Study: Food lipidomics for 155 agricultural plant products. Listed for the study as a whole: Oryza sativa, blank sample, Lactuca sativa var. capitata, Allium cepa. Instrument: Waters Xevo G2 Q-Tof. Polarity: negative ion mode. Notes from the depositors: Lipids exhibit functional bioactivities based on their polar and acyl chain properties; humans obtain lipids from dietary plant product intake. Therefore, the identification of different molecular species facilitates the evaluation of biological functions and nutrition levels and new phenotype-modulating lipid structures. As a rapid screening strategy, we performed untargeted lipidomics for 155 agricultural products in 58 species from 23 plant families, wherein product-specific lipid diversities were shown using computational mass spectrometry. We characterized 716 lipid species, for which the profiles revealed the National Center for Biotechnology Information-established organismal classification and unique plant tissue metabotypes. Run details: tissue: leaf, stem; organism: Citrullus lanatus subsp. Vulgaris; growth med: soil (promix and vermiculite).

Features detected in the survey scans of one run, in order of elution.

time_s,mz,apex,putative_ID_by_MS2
115,767.4200,1.0e3,
117,452.2796,2.1e3,
118,257.8187,8.1e2,
119,197.8097,1.2e3,
119,219.8459,1.4e3,
121,221.8419,8.1e2,
121,176.8440,8.7e2,
122,195.8112,8.8e2,
122,197.8060,8.3e2,
124,176.8411,9.3e2,
126,219.8453,1.2e3,
126,655.1983,7.8e2,
127,158.9735,8.0e2,
129,197.8077,1.2e3,
129,199.8032,7.8e2,
130,493.2940,3.2e3,
131,837.5006,1.1e3,
132,610.3734,1.0e4,
132,600.3413,8.6e2,
133,550.3464,9.1e2,
133,180.8402,9.9e2,
133,612.3767,9.9e2,
137,611.3771,8.2e2,
140,197.8079,1.2e3,
141,753.4421,2.5e3,
141,219.8454,1.2e3,
141,176.8428,1.1e3,
141,221.8419,9.3e2,
141,178.8416,1.6e3,
141,770.4325,1.4e3,
143,195.8109,1.1e3,
144,765.4476,1.2e3,
144,221.8452,7.8e2,
144,277.2176,9.7e2,
146,782.4447,1.3e3,
147,645.4154,3.1e3,
147,782.4710,7.8e2,
148,158.9753,8.7e2,
149,636.4259,1.1e3,
151,851.5159,9.9e2,
152,652.4199,8.5e2,
153,180.8393,8.4e2,
155,176.8435,1.1e3,
155,635.3891,9.3e2,
158,851.5096,9.9e2,
158,669.4494,7.8e2,
158,851.5207,8.9e2,
158,195.8117,1.3e3,
158,784.4725,7.9e2,
159,197.8079,1.1e3,
160,176.8422,1.1e3,
161,219.8465,7.8e2,
162,279.2314,8.2e2,
163,1013.5651,2.3e3,
163,1004.5333,8.1e2,
164,1030.5526,1.1e3,
164,197.8087,1.1e3,
164,1014.5663,1.7e3,
164,967.5625,3.1e3,
165,1030.5630,9.8e2,
165,997.5719,1.4e3,
165,1003.5425,1.4e3,
168,109.0402,8.9e2,
168,760.4780,1.6e3,
168,831.4930,9.2e2,
170,158.9754,1.4e3,
170,197.8074,1.0e3,
171,669.4511,8.6e2,
171,176.8438,9.0e2,
172,178.8402,1.4e3,
173,944.5853,2.2e3,
174,945.5878,1.3e3,
174,997.5732,9.0e2,
174,840.5375,9.4e2,
175,856.5360,8.5e3,
175,255.2332,1.6e3,
176,831.4903,9.7e2,
177,868.5093,3.4e3,
178,965.4873,1.2e3,
178,851.5159,6.8e3,
178,805.5105,4.3e3,
178,841.4905,3.1e3,
179,787.5020,2.3e3,
179,835.5204,5.4e3,
180,853.5189,1.8e3,
180,825.4892,1.7e3,
180,827.5010,7.8e2,
180,617.4076,6.1e3,
180,789.5096,1.1e3,
182,100.9333,1.6e3,
182,197.8075,1.2e3,
183,958.6056,8.2e2,
184,870.5488,2.1e3,
184,946.5992,2.0e3,
185,842.5528,1.1e3,
186,858.5522,9.4e3,
188,806.5309,8.2e2,
188,619.4223,2.2e4,
188,609.3935,5.5e3,
188,838.5286,8.4e2,
189,825.4871,1.5e3,
189,735.4828,9.7e2,
189,853.5156,7.9e2,
190,636.4087,1.4e3,
191,822.5322,8.3e2,
193,922.6051,1.3e3,
193,837.4843,9.8e4,
194,935.4563,1.4e3,
194,608.4155,1.1e3,
194,834.5522,1.6e4,
194,853.4907,5.4e3,
194,607.4251,3.0e3,
194,787.4676,2.6e3,
194,872.5712,1.1e3,
196,953.5516,4.6e3,
196,818.5536,1.6e3,
196,763.4585,1.2e3,
197,619.4226,1.6e4,
197,109.0395,8.2e2,
198,609.3949,2.5e3,
198,611.3924,1.0e3,
199,813.4840,6.4e3,
199,197.8081,8.5e2,
200,736.4949,3.1e3,
200,633.4360,1.5e3,
200,759.4824,1.6e3,
200,829.4917,9.2e2,
201,765.4763,3.3e3,
202,621.4380,2.9e4,
202,611.4094,5.5e3,
202,283.2647,2.1e3,
202,638.4276,1.4e3,
202,848.5659,3.1e3,
202,176.8428,1.0e3,
203,801.4856,3.3e3,
204,839.4997,3.5e4,
204,967.5672,5.2e3,
205,855.5050,7.1e3,PI 36:5; C45H77O13P [M-H]-
205,817.4886,1.1e3,
207,972.5570,1.3e3,
207,857.5234,7.9e2,
207,813.4834,3.2e3,
207,945.5442,1.6e3,
207,827.4986,1.2e3,
207,972.5499,8.5e2,
207,955.5644,4.7e3,
207,945.5337,1.5e3,
207,789.4814,1.1e3,
207,109.0401,8.1e2,
208,997.5605,1.1e3,
208,865.5122,2.7e3,
208,865.5185,3.0e3,
208,829.4952,8.3e2,
208,738.5077,2.7e3,
209,800.5405,2.2e3,
209,178.8421,1.8e3,
210,705.4504,7.4e3,
211,815.5001,2.0e5,
211,791.4979,5.5e3,
211,998.5654,3.1e3,
213,981.5808,2.5e5,
213,831.5049,2.3e4,PI 34:3; C43H77O13P [M-H]-
213,935.5752,1.4e4,
213,971.5534,1.7e3,
215,841.5152,1.7e4,
215,844.5245,1.3e3,
217,822.5287,3.6e4,PC 36:6; C44H76NO8P [M+HCOO]-
217,957.5811,1.4e4,
217,825.5388,1.3e3,
219,743.4875,4.4e4,PG 34:3; C40H73O10P [M-H]-
219,734.4786,1.9e4,PE 36:6; C41H70NO8P [M-H]-
219,805.5118,8.8e3,
219,1488.9827,3.0e3,
221,707.4670,1.6e4,C40H68O8P-
221,830.5166,1.9e3,
221,709.4707,1.6e3,
222,983.5968,1.9e4,
225,681.4537,3.1e3,
226,857.5541,2.2e3,
226,158.9768,1.4e3,
226,1519.0160,8.6e2,
228,819.5287,9.3e5,
228,758.5451,7.3e4,C41H76NO11-
228,822.5367,3.4e4,PC 36:6; C44H76NO8P [M+HCOO]-
228,712.5385,2.5e4,C40H75NO9 [M-H]-
228,1595.0605,1.6e4,
228,824.5478,1.4e4,C44H78NO8P [M+HCOO]-
228,837.5240,6.5e3,
228,858.5455,3.8e3,
228,835.5469,3.3e3,
228,1599.0703,2.2e3,
228,277.2181,2.2e3,
228,1551.0592,1.3e3,
228,1512.0127,1.1e3,
228,158.9728,9.9e2,
230,683.4670,2.3e4,*OCC(COP(=O)(O)OC)O* with * = 2 chains; 34:3 in total; C38H69O8P [M-H]-
230,843.5339,2.3e4,
230,793.5167,1.9e4,SQDG 32:0; C41H78O12S [M-H]-
230,736.4948,1.7e4,PE 36:5; C41H72NO8P [M-H]-
230,859.5425,5.6e3,
